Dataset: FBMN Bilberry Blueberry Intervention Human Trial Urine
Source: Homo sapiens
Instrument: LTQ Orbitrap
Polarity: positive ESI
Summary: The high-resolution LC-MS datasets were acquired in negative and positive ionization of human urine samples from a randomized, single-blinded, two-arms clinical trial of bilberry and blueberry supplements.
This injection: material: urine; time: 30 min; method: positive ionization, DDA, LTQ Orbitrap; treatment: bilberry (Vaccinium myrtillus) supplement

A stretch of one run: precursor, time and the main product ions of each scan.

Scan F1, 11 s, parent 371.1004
91.0027; 8.2%
91.0071; 7.5%
91.0211; 9.1%
91.0332; 18.7%
91.0428; 12.5%
91.0505; 11.0%
91.0554; 9.6%
91.0652; 15.3%
91.0817; 11.5%
91.0983; 15.0%
91.1097; 10.2%
91.1242; 11.6%
127.1348; 12.8%
127.1399; 11.2%
127.1707; 7.4%
143.0374; 17.3%
189.9066; 11.6%
189.9221; 10.0%
189.9407; 9.2%
189.9532; 8.1%
189.9760; 12.6%
190.0142; 6.8%
190.0334; 13.3%
190.0672; 10.7%
190.0987; 15.9%
190.1573; 9.2%
190.1762; 7.4%
191.7725; 15.6%
199.9241; 8.1%
200.8203; 16.6%
207.7835; 13.7%
262.9742; 15.3%
307.6937; 10.0%
314.0370; 7.6%
341.6901; 7.7%
355.0688; 100.0%

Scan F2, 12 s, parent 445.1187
127.1431; 10.2%
143.0331; 12.2%
173.0705; 5.1%
182.9981; 5.3%
189.8999; 8.0%
189.9188; 10.1%
189.9662; 12.8%
189.9926; 15.2%
190.0209; 7.9%
190.0515; 11.4%
190.0838; 9.2%
190.1125; 8.6%
190.1281; 8.9%
190.1646; 7.8%
190.1833; 6.9%
199.8192; 5.9%
199.9250; 12.3%
200.8204; 17.4%
207.7824; 8.7%
262.9697; 8.4%
279.8544; 4.9%
292.9227; 5.1%
307.6804; 7.3%
313.9982; 6.7%
314.0553; 11.5%
314.1696; 9.0%
314.2500; 4.7%
314.3095; 6.3%
341.0214; 9.9%
341.6678; 7.0%
353.2010; 6.1%
383.7786; 6.8%
390.8368; 5.9%
429.0868; 100.0%

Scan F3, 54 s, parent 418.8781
111.8426; 2.4%
127.0502; 3.2%
127.0684; 3.1%
127.0824; 3.6%
127.0915; 4.6%
127.1131; 3.6%
127.1222; 4.8%
127.1468; 4.1%
127.1537; 3.0%
127.1688; 4.0%
143.0377; 6.6%
156.9816; 3.4%
158.1751; 2.6%
189.8119; 2.5%
189.8334; 6.1%
189.8515; 3.8%
189.8719; 6.9%
189.9010; 6.1%
189.9332; 3.9%
189.9464; 5.8%
189.9871; 6.5%
190.0651; 4.9%
190.1409; 4.6%
191.7732; 6.7%
199.9258; 3.5%
200.8159; 8.8%
207.7734; 4.1%
262.9594; 6.0%
263.0009; 3.0%
288.9224; 9.3%
302.0643; 2.5%
304.8957; 6.6%
313.7914; 2.5%
314.0992; 2.6%
350.8359; 9.0%
350.8911; 100.0%

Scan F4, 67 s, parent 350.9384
90.9481; 6.6%
90.9520; 7.6%
90.9650; 7.3%
90.9736; 10.7%
90.9799; 13.5%
90.9900; 9.8%
90.9955; 8.1%
91.0182; 7.4%
91.0295; 11.3%
91.0360; 7.8%
91.0487; 8.1%
91.0749; 8.3%
91.0996; 8.6%
127.0632; 8.1%
127.0789; 9.4%
127.1212; 7.9%
127.1433; 7.0%
143.0422; 8.8%
158.9119; 47.6%
189.7803; 7.9%
189.7986; 10.3%
189.8757; 11.6%
189.8918; 7.6%
189.9349; 7.6%
189.9542; 6.2%
189.9809; 7.6%
190.0583; 6.6%
191.7780; 8.6%
200.8182; 10.5%
207.7787; 7.0%
230.9888; 24.3%
252.9714; 100.0%
262.9690; 9.0%
291.0123; 8.2%
307.6984; 6.5%
313.8673; 6.2%

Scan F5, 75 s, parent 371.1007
90.9599; 10.0%
90.9751; 12.3%
90.9862; 16.2%
90.9903; 8.9%
90.9986; 12.5%
91.0075; 15.4%
91.0351; 12.6%
91.0421; 8.2%
91.0575; 14.2%
91.0820; 10.9%
91.0982; 9.0%
91.1220; 7.6%
127.0550; 9.5%
127.0671; 7.9%
127.0756; 9.3%
127.0952; 11.3%
127.1496; 15.7%
143.0380; 13.7%
189.8083; 12.5%
189.8238; 7.3%
189.8431; 9.4%
189.8833; 8.1%
189.9029; 10.4%
189.9431; 13.8%
189.9619; 9.0%
190.0229; 8.1%
190.0663; 7.9%
191.7738; 12.5%
199.9222; 8.6%
200.8219; 15.3%
207.7785; 7.4%
262.9674; 9.5%
307.6931; 10.0%
313.9034; 8.7%
348.9105; 8.0%
355.0692; 100.0%

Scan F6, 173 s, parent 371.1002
91.0161; 7.6%
91.0225; 9.2%
91.0328; 12.2%
91.0403; 13.2%
91.0479; 13.1%
91.0574; 8.5%
91.0701; 10.6%
91.0757; 6.1%
91.0825; 6.0%
91.0917; 12.1%
91.1015; 8.6%
91.1069; 5.5%
91.1156; 10.6%
91.1214; 9.1%
127.1329; 7.6%
127.1558; 13.7%
143.0318; 13.5%
189.9220; 8.2%
189.9414; 17.5%
189.9709; 9.5%
189.9821; 7.8%
190.0206; 9.5%
190.0391; 8.9%
190.0703; 9.3%
190.0895; 12.2%
190.1659; 10.1%
190.1846; 6.7%
200.8233; 14.6%
207.7796; 7.8%
234.9517; 5.6%
262.9680; 10.7%
283.0280; 5.5%
307.6784; 6.8%
314.1186; 7.9%
353.2017; 5.6%
355.0685; 100.0%

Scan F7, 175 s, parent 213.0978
51.9449; 8.6%
70.9210; 12.2%
76.9164; 9.1%
91.0129; 9.8%
91.0233; 8.9%
91.0300; 14.1%
91.0373; 14.7%
91.0572; 15.1%
91.0629; 14.5%
91.0801; 14.1%
91.0915; 10.0%
91.0994; 7.4%
91.1080; 11.3%
91.1149; 10.5%
91.1258; 7.5%
91.1291; 7.6%
127.1285; 5.8%
127.1417; 10.6%
127.1510; 8.1%
143.0267; 12.1%
150.9746; 6.6%
172.9321; 6.1%
173.0622; 15.2%
185.1026; 100.0%
189.8994; 9.9%
189.9209; 13.5%
189.9630; 11.8%
189.9909; 15.6%
190.0126; 6.8%
190.0363; 10.9%
190.0790; 14.1%
190.1107; 8.1%
190.1563; 11.7%
190.2356; 6.7%
200.8196; 12.9%
207.7787; 10.6%

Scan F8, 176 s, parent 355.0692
91.0103; 10.1%
91.0174; 11.5%
91.0339; 21.5%
91.0419; 7.3%
91.0482; 16.4%
91.0526; 7.4%
91.0588; 9.1%
91.0776; 13.0%
91.0873; 7.2%
91.1042; 7.5%
91.1103; 9.9%
91.1206; 7.8%
127.1489; 9.7%
127.1670; 7.8%
143.0395; 11.9%
189.8907; 8.5%
189.9095; 13.4%
189.9525; 11.7%
189.9835; 12.2%
189.9978; 12.5%
190.0220; 9.5%
190.0605; 11.9%
190.0817; 8.2%
190.1096; 13.0%
190.1334; 8.2%
190.1869; 8.5%
191.7761; 16.9%
199.9208; 10.0%
200.8211; 15.6%
207.7832; 7.9%
262.9749; 16.3%
266.9981; 38.2%
268.9771; 19.4%
285.0087; 100.0%
307.6918; 10.0%
348.9670; 8.9%

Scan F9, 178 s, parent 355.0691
90.9968; 9.5%
91.0156; 15.2%
91.0215; 20.9%
91.0412; 17.3%
91.0479; 15.5%
91.0703; 16.7%
91.0794; 18.1%
91.0915; 11.1%
91.0987; 17.3%
91.1255; 15.0%
127.1162; 15.1%
127.1501; 14.8%
143.0323; 20.3%
156.9795; 9.7%
189.8829; 10.0%
189.9017; 13.7%
189.9336; 10.6%
189.9503; 10.1%
189.9784; 11.9%
190.0074; 12.1%
190.0384; 12.4%
190.0883; 14.0%
190.1098; 13.0%
190.1652; 10.6%
190.1847; 10.3%
197.0654; 9.8%
199.9210; 11.3%
200.8215; 13.9%
207.7797; 11.4%
262.9697; 17.2%
266.9981; 42.5%
268.9775; 17.6%
285.0090; 100.0%
307.6777; 12.5%
314.0371; 14.9%
341.3865; 10.6%

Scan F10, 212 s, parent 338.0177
90.9498; 11.3%
90.9557; 8.9%
90.9788; 17.4%
90.9886; 16.8%
91.0053; 8.8%
91.0165; 11.8%
91.0247; 10.5%
91.0545; 9.0%
91.0820; 8.2%
91.1214; 8.3%
127.0556; 9.7%
127.0649; 13.9%
127.1083; 11.5%
127.1186; 10.8%
127.1397; 8.6%
127.1658; 8.2%
143.0328; 13.6%
189.7958; 14.5%
189.8273; 11.2%
189.8717; 12.9%
189.8888; 10.4%
189.9518; 13.3%
189.9766; 10.3%
190.0336; 9.1%
190.0541; 10.1%
190.9210; 10.9%
190.9876; 56.5%
191.0460; 10.9%
191.0722; 10.2%
191.7679; 15.6%
200.8238; 12.5%
207.7912; 8.8%
262.9880; 9.8%
296.9908; 100.0%
307.6792; 9.2%
315.0001; 24.0%

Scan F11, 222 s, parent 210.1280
191.0889; 27.6%
192.0951; 100.0%
193.1013; 49.0%

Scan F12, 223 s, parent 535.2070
143.0353; 2.0%
189.8330; 2.1%
189.9436; 2.1%
191.0889; 6.4%
192.0950; 23.3%
193.1015; 12.2%
209.1216; 3.0%
210.1278; 100.0%
262.9817; 2.0%
467.5213; 4.0%

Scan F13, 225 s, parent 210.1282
90.9655; 2.2%
90.9723; 2.7%
91.0034; 3.1%
91.0186; 2.6%
91.0539; 2.7%
127.1415; 2.7%
143.0358; 2.6%
189.7969; 2.1%
189.8364; 2.0%
191.0888; 25.4%
191.7699; 2.3%
192.0950; 100.0%
193.1013; 51.3%
200.8208; 3.5%

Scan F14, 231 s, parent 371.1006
90.9373; 8.6%
90.9419; 8.6%
90.9543; 9.4%
90.9619; 12.9%
90.9674; 19.0%
90.9791; 11.2%
90.9927; 10.6%
91.0111; 15.7%
91.0322; 12.3%
91.0401; 8.0%
91.0584; 10.3%
91.0654; 7.9%
91.0742; 8.9%
91.0983; 9.3%
91.1043; 7.1%
91.1241; 10.5%
127.0413; 11.7%
127.0841; 10.7%
127.1035; 6.8%
127.1378; 8.3%
127.1496; 11.6%
143.0288; 13.8%
173.0641; 14.8%
189.8149; 10.1%
189.8379; 17.5%
189.8986; 14.2%
189.9303; 13.1%
189.9650; 10.2%
189.9788; 7.3%
190.0398; 10.7%
190.1190; 7.6%
200.8218; 14.6%
207.7807; 8.0%
262.9743; 14.2%
353.1918; 21.6%
355.0690; 100.0%

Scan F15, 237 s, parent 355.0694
90.9378; 12.1%
90.9499; 13.2%
90.9548; 14.6%
90.9620; 17.4%
90.9794; 14.0%
90.9940; 18.9%
90.9986; 11.3%
91.0106; 10.7%
91.0267; 13.9%
91.0510; 13.8%
91.0671; 10.6%
127.0367; 13.0%
127.0799; 12.9%
127.0865; 11.0%
127.1139; 13.4%
127.1282; 12.0%
127.1470; 12.0%
143.0373; 19.0%
153.0217; 22.8%
189.8275; 12.0%
189.8670; 10.5%
189.8860; 17.1%
189.9261; 11.1%
189.9503; 11.9%
190.0246; 12.2%
191.7724; 13.3%
197.0119; 61.7%
199.9246; 11.9%
200.8206; 18.8%
215.0223; 23.6%
262.9687; 16.0%
266.9980; 40.1%
268.9788; 14.5%
285.0088; 100.0%
311.0823; 12.8%
348.9237; 11.0%

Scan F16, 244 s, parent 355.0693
90.9527; 10.9%
90.9727; 18.3%
90.9780; 17.3%
90.9894; 14.7%
90.9984; 9.7%
91.0101; 11.2%
91.0280; 15.0%
91.0439; 14.8%
91.0541; 9.8%
91.0689; 10.9%
91.0915; 9.3%
91.1085; 9.4%
127.0631; 17.4%
127.0816; 15.4%
127.1235; 17.8%
127.1410; 11.4%
127.1670; 10.9%
143.0370; 18.4%
156.9837; 11.5%
189.7909; 16.0%
189.8074; 15.1%
189.8611; 10.0%
189.8780; 11.0%
189.8984; 15.4%
189.9165; 9.5%
189.9829; 11.9%
190.0022; 13.3%
190.0609; 10.1%
191.7729; 16.1%
199.9270; 12.9%
200.8222; 14.0%
207.7864; 12.7%
262.9772; 18.0%
266.9978; 41.0%
285.0086; 100.0%
307.6901; 9.8%

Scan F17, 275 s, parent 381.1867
90.9844; 2.2%
90.9939; 3.8%
91.0083; 3.0%
91.0178; 5.8%
91.0295; 3.7%
91.0355; 4.4%
91.0533; 2.5%
91.0633; 2.8%
91.0715; 2.0%
91.0785; 3.2%
91.0869; 3.8%
127.1185; 4.9%
127.1637; 2.6%
143.0278; 3.9%
189.8838; 5.7%
189.9565; 4.5%
189.9820; 2.7%
190.0021; 2.1%
190.0184; 2.7%
190.0895; 3.1%
199.9228; 2.2%
200.8226; 4.4%
207.7775; 3.2%
235.0817; 12.8%
254.1570; 9.1%
262.9673; 4.0%
307.6686; 2.7%
313.8450; 2.2%
314.0044; 2.8%
317.1886; 100.0%
318.1553; 12.5%
348.9266; 2.3%
353.1921; 2.6%

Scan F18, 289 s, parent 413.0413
127.1146; 2.7%
127.1302; 2.7%
127.1563; 3.5%
143.0357; 3.1%
189.8772; 3.8%
189.9291; 2.5%
189.9450; 4.1%
189.9712; 2.1%
189.9957; 2.3%
190.0310; 2.8%
190.1079; 2.8%
191.7716; 2.9%
199.9257; 2.4%
200.8213; 4.4%
207.7824; 2.6%
262.9744; 3.3%
314.0027; 2.1%
325.0625; 100.0%
341.0537; 4.2%
348.9549; 2.3%
369.0523; 13.0%

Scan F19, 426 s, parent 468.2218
127.1185; 6.9%
127.1294; 6.9%
127.1484; 4.9%
127.1586; 5.2%
132.8325; 3.1%
143.0474; 4.6%
145.9245; 2.9%
173.0831; 9.5%
189.8632; 5.3%
189.8857; 8.6%
189.9236; 6.2%
189.9404; 4.5%
189.9653; 10.0%
189.9956; 4.7%
190.0118; 5.5%
190.0215; 4.9%
190.0549; 5.3%
190.0775; 8.6%
190.1077; 4.6%
190.1309; 3.6%
190.1524; 7.7%
190.2290; 3.8%
199.9261; 5.9%
200.8273; 10.4%
207.7881; 5.9%
222.1034; 3.4%
262.9809; 7.1%
292.1897; 100.0%
314.0027; 5.1%
341.6711; 4.0%
348.9381; 6.6%
353.2238; 11.6%

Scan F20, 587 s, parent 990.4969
262.9893; 4.7%
307.6692; 2.4%
348.9227; 2.4%
353.1981; 2.4%
359.3210; 2.6%
467.5343; 10.3%
474.9405; 4.9%
572.1112; 11.4%
615.2627; 2.7%
615.6504; 3.2%
616.1760; 100.0%
673.2530; 11.0%
683.9196; 2.7%
854.6358; 17.0%

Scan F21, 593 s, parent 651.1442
189.8259; 3.5%
189.8439; 5.0%
189.8723; 4.0%
189.9169; 3.2%
189.9543; 4.8%
189.9985; 3.2%
190.0526; 5.5%
190.1271; 2.3%
190.1622; 2.4%
190.1813; 2.0%
190.2395; 2.4%
191.7731; 3.4%
199.9295; 3.3%
200.8362; 5.5%
207.7879; 3.3%
233.0629; 2.4%
262.9812; 5.8%
313.7880; 2.2%
313.9522; 3.8%
348.9600; 3.1%
353.1655; 2.4%
353.1871; 2.5%
353.2818; 2.1%
467.5215; 11.0%
474.9720; 3.1%
480.7981; 4.0%
480.8785; 2.1%
572.1346; 7.6%
615.1676; 100.0%
615.3570; 5.4%
615.5676; 2.7%
615.6597; 2.6%
615.8074; 2.8%

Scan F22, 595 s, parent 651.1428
184.8919; 2.0%
189.8034; 5.5%
189.8370; 5.1%
189.8651; 3.5%
189.8947; 3.0%
189.9125; 6.5%
189.9475; 3.6%
189.9747; 2.7%
189.9949; 4.8%
190.0128; 2.1%
190.0782; 3.2%
191.7826; 5.4%
199.9309; 4.5%
200.8350; 7.0%
207.7636; 2.3%
207.7889; 3.4%
235.9612; 2.6%
252.7232; 2.0%
262.9826; 4.6%
313.7312; 2.4%
313.8923; 4.0%
314.0748; 3.3%
331.6600; 2.3%
341.6679; 2.2%
375.7675; 2.4%
467.5238; 12.9%
474.9609; 3.3%
572.1740; 13.2%
615.1673; 100.0%
623.8735; 2.5%

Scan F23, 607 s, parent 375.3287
90.9683; 2.2%
90.9769; 3.3%
90.9853; 2.2%
90.9948; 4.1%
91.0009; 5.8%
91.0101; 3.9%
91.0402; 2.5%
91.0500; 3.4%
91.0598; 3.8%
91.0691; 5.1%
91.0765; 2.4%
91.1136; 2.6%
123.1158; 2.4%
127.0842; 2.8%
127.0953; 3.7%
127.1099; 2.8%
127.1388; 2.5%
127.1497; 3.3%
137.1320; 2.6%
143.0368; 4.9%
189.8405; 4.4%
189.8729; 2.3%
189.9204; 2.3%
189.9415; 2.4%
189.9764; 3.4%
189.9955; 2.8%
190.0282; 4.3%
191.7718; 3.8%
199.9286; 2.6%
200.8369; 4.5%
207.7973; 2.6%
211.2049; 24.6%
262.9944; 3.3%
307.6879; 3.7%
313.2364; 100.0%
314.1190; 2.4%

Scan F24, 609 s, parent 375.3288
90.9619; 3.0%
90.9690; 4.3%
90.9769; 4.4%
90.9945; 4.4%
91.0006; 6.1%
91.0158; 4.3%
91.0282; 2.8%
91.0513; 4.7%
91.0645; 2.8%
91.0753; 3.4%
91.0897; 2.7%
91.0998; 2.7%
91.1246; 2.7%
94.9664; 2.5%
123.1169; 2.6%
127.0627; 3.2%
127.0862; 3.0%
127.1226; 2.9%
127.1396; 3.1%
143.0387; 5.2%
156.9850; 2.5%
189.7888; 2.5%
189.8339; 4.8%
189.8598; 3.9%
189.9070; 3.0%
189.9416; 3.9%
190.0206; 3.8%
190.1010; 2.6%
191.7743; 4.7%
200.8347; 4.4%
207.7902; 2.4%
211.2048; 23.1%
262.9853; 4.0%
307.6882; 2.5%
313.2363; 100.0%
353.2127; 2.7%

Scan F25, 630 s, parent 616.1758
189.8109; 3.1%
189.8313; 3.4%
189.8591; 3.4%
189.8765; 2.4%
189.8967; 3.5%
189.9225; 4.1%
190.0051; 4.1%
190.0810; 2.2%
191.7764; 4.3%
199.9268; 2.1%
200.8369; 4.2%
207.7960; 2.2%
262.9921; 4.0%
307.6927; 3.2%
313.7736; 2.5%
313.8688; 3.0%
313.9858; 2.8%
341.7234; 2.9%
348.9599; 2.2%
353.2195; 2.5%
467.5369; 9.0%
474.9741; 3.7%
557.1617; 100.0%
558.1660; 14.7%
572.1500; 7.8%
598.1720; 2.5%
599.4416; 2.6%

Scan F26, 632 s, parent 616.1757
170.9826; 2.4%
189.8020; 4.6%
189.8154; 3.0%
189.8450; 4.6%
189.8729; 4.2%
189.9103; 3.6%
189.9529; 4.4%
189.9757; 3.4%
189.9882; 4.3%
190.0322; 3.0%
190.0493; 2.3%
199.9285; 3.3%
200.8383; 6.4%
207.8001; 4.4%
262.9974; 4.3%
312.3616; 2.0%
313.7235; 2.6%
313.7440; 3.0%
313.8313; 2.3%
341.7133; 2.6%
467.5485; 10.6%
474.9426; 3.5%
557.1614; 100.0%
572.1192; 10.8%
598.1738; 2.8%

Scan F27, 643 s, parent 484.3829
127.0684; 9.1%
127.0831; 9.3%
127.0936; 7.3%
127.1017; 10.2%
127.1096; 13.4%
127.1201; 14.6%
127.1339; 10.1%
127.1449; 6.8%
127.1630; 10.9%
143.0367; 15.9%
189.8247; 9.8%
189.8493; 10.6%
189.8688; 10.4%
189.8805; 12.8%
189.8959; 12.8%
189.9126; 9.8%
189.9274; 10.0%
189.9653; 8.4%
189.9770; 9.4%
190.0013; 14.3%
190.0387; 10.0%
190.0752; 8.4%
190.1150; 7.2%
191.7726; 14.9%
199.9332; 10.5%
200.8335; 18.6%
207.7813; 10.1%
262.9740; 14.9%
307.6889; 8.1%
313.7988; 7.2%
313.8599; 7.8%
341.6502; 28.3%
341.6919; 25.1%
467.3561; 100.0%
467.5088; 34.2%
474.9645; 10.0%

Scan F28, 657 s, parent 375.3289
90.9335; 12.6%
90.9513; 12.9%
90.9585; 13.7%
90.9670; 10.5%
90.9758; 13.8%
90.9849; 15.1%
90.9947; 12.9%
91.0054; 13.4%
91.0386; 7.7%
91.0481; 8.9%
91.0602; 9.6%
91.0873; 8.7%
127.0286; 9.6%
127.0414; 9.2%
127.0595; 11.6%
127.0896; 7.4%
127.1050; 9.2%
127.1632; 8.2%
143.0379; 14.0%
189.7730; 8.4%
189.8094; 10.9%
189.8447; 15.4%
189.8747; 7.5%
189.9057; 11.8%
189.9790; 14.0%
190.0541; 10.9%
191.7736; 14.5%
199.9347; 8.8%
200.8355; 15.9%
207.8010; 8.0%
211.2053; 24.8%
263.0000; 13.4%
307.6873; 8.5%
313.2364; 100.0%
313.8164; 8.1%
348.9329; 8.9%

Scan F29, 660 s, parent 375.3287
90.9517; 13.9%
90.9605; 11.5%
90.9745; 11.9%
90.9808; 16.6%
90.9904; 13.2%
90.9962; 9.5%
91.0037; 13.0%
91.0313; 11.9%
91.0451; 6.4%
91.0554; 12.0%
91.0843; 6.2%
127.0138; 6.5%
127.0336; 11.7%
127.0551; 9.3%
127.0739; 8.4%
127.0859; 7.6%
127.0949; 7.2%
127.1089; 8.3%
127.1166; 6.9%
127.1578; 6.3%
143.0317; 15.0%
189.7904; 7.6%
189.7991; 9.9%
189.8410; 9.6%
189.8968; 12.9%
189.9746; 12.5%
190.0486; 10.7%
199.9297; 6.4%
200.8355; 14.9%
207.7893; 9.2%
207.8098; 6.3%
211.2044; 23.0%
262.9847; 9.7%
307.6758; 8.9%
313.2363; 100.0%
313.7273; 8.1%

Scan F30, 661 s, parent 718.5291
189.7715; 11.2%
189.8336; 8.1%
189.8468; 8.5%
189.8682; 11.2%
189.8976; 8.1%
189.9289; 5.9%
189.9476; 9.6%
189.9613; 7.6%
189.9883; 6.7%
199.9338; 9.0%
200.8352; 14.5%
207.7939; 9.3%
262.9902; 11.4%
287.2612; 7.3%
298.8783; 5.6%
307.6750; 7.9%
313.8187; 8.9%
314.0025; 6.7%
314.0497; 6.4%
322.3714; 5.4%
341.6634; 41.7%
341.7190; 9.6%
348.9402; 9.2%
353.2042; 8.0%
404.4647; 5.4%
454.9849; 5.8%
467.5346; 27.3%
474.9432; 9.6%
495.4325; 5.7%
572.1204; 27.2%
615.0144; 5.6%
615.5444; 6.5%
657.4849; 6.0%
673.2432; 24.5%
688.9311; 6.5%
701.5035; 100.0%

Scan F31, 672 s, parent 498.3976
126.9964; 3.1%
127.0090; 6.5%
127.0173; 3.8%
127.0352; 3.1%
127.0533; 6.5%
127.0870; 5.3%
127.1020; 6.0%
127.1228; 2.7%
127.1618; 3.1%
143.0293; 6.6%
173.0685; 2.9%
189.7850; 6.7%
189.8447; 7.7%
189.8757; 4.2%
189.9177; 3.6%
189.9466; 4.1%
189.9650; 4.3%
190.0400; 3.4%
199.9290; 4.5%
200.8377; 7.9%
207.7881; 5.0%
235.9157; 2.6%
262.9822; 5.3%
287.2557; 3.5%
307.6705; 3.6%
313.7191; 3.0%
313.8313; 3.9%
313.9203; 4.2%
327.1963; 3.7%
341.6903; 4.1%
341.7536; 3.9%
348.9417; 4.8%
467.4459; 2.6%
467.5201; 14.7%
474.9431; 5.5%
481.3716; 100.0%

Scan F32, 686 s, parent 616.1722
157.0652; 7.0%
189.8028; 16.3%
189.8170; 15.4%
189.8437; 8.3%
189.8769; 19.3%
189.9328; 8.2%
189.9740; 15.7%
189.9949; 9.8%
190.0509; 12.0%
190.0766; 6.3%
191.7726; 15.1%
199.9338; 8.9%
200.8373; 16.9%
207.7915; 13.4%
243.0612; 6.6%
262.9850; 14.2%
284.7680; 5.9%
302.2809; 5.5%
307.6865; 11.0%
313.9053; 7.9%
313.9728; 6.8%
314.0685; 8.3%
341.6595; 51.3%
341.7751; 6.3%
348.9590; 8.0%
353.2159; 7.4%
389.2694; 5.8%
443.0135; 5.9%
467.5248; 33.9%
467.8129; 6.1%
474.9699; 10.5%
531.1042; 6.1%
557.1616; 100.0%
558.1628; 12.1%
572.1447; 36.7%

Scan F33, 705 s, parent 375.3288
90.9047; 10.6%
90.9162; 12.8%
90.9220; 16.5%
90.9296; 17.8%
90.9417; 23.0%
90.9488; 10.1%
90.9713; 11.7%
90.9798; 10.7%
90.9903; 12.3%
91.0163; 11.8%
91.0271; 10.4%
91.0524; 12.0%
91.0587; 8.8%
91.0782; 9.7%
126.9910; 9.6%
127.0119; 11.4%
127.0563; 14.7%
127.0738; 8.1%
127.0912; 9.7%
127.1100; 8.9%
143.0382; 13.4%
189.7754; 13.8%
189.8010; 13.3%
189.8366; 12.0%
189.8631; 11.4%
189.8811; 9.2%
189.8984; 10.7%
189.9557; 9.4%
191.7732; 17.9%
199.9331; 9.8%
200.8367; 14.9%
207.7918; 11.4%
211.2047; 27.3%
262.9846; 8.9%
313.2366; 100.0%
313.8863; 8.1%
